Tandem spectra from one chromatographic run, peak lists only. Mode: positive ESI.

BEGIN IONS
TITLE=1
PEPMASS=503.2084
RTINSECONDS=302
95.088 11
161.103 13
169.066 16
179.075 12
229.155 16
231.137 13
244.108 15
265.126 13
293.114 29
401.192 13
473.199 16
487.326 17
501.283 12
503.205 100
END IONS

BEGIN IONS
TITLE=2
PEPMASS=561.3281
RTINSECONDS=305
189.108 26
213.110 23
217.152 25
227.125 41
245.137 38
355.210 100
373.220 81
374.225 33
387.236 76
401.220 61
415.240 30
525.308 47
543.312 99
559.332 28
END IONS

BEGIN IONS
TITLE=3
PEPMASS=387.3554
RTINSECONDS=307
93.071 11
96.053 4
113.057 12
119.048 36
145.107 5
167.054 4
247.054 6
267.125 4
268.130 7
268.264 100
269.263 15
308.262 4
368.312 5
387.355 57
END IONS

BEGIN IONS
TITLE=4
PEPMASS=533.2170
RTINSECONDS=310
85.042 14
257.107 14
295.130 26
323.120 16
330.287 16
335.182 27
371.108 15
384.134 12
417.077 13
477.306 15
515.194 15
531.257 21
531.299 15
533.223 100
END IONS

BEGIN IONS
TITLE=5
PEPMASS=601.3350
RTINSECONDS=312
121.104 23
123.080 61
139.075 25
183.103 27
189.116 23
227.129 89
247.061 22
311.197 22
397.223 100
413.218 38
414.232 23
419.903 23
553.194 22
583.309 76
END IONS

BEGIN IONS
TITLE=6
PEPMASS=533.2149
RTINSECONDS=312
163.074 14
189.055 16
193.049 10
229.073 10
267.106 10
291.101 12
295.135 46
296.140 20
323.123 10
336.126 10
337.145 14
496.320 10
531.290 21
533.218 100
END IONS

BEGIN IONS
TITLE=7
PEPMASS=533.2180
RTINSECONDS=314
115.067 7
149.057 9
167.069 8
209.079 14
219.078 9
263.106 9
295.133 11
297.127 7
323.128 11
343.162 8
437.169 7
515.303 9
531.362 7
533.217 100
END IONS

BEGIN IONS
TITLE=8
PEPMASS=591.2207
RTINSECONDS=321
137.058 52
151.075 21
163.079 17
171.085 22
175.077 31
183.103 30
189.095 28
203.106 24
204.109 27
247.061 100
248.054 17
327.156 67
533.303 21
591.219 19
END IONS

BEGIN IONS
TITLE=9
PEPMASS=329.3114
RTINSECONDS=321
268.263 100
269.265 13
329.315 52
END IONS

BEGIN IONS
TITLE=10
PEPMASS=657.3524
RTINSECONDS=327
171.104 53
189.114 50
227.127 65
228.127 38
325.118 39
357.218 33
378.162 33
415.231 100
451.237 41
469.239 47
470.245 44
621.324 37
623.338 41
639.339 57
END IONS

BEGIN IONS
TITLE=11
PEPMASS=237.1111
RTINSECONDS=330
86.098 15
87.097 12
119.050 100
125.055 13
137.060 14
149.128 11
161.094 19
195.088 22
201.173 12
213.920 11
219.109 22
219.193 10
235.175 13
237.108 49
END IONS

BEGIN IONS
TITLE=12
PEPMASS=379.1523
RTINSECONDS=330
97.099 18
119.087 16
121.055 16
161.095 16
163.115 27
165.101 17
185.126 17
227.051 16
266.165 19
296.164 18
361.271 28
377.194 16
377.228 27
379.158 100
END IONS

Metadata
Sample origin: Homo sapiens
Instrument: maXis
Preparation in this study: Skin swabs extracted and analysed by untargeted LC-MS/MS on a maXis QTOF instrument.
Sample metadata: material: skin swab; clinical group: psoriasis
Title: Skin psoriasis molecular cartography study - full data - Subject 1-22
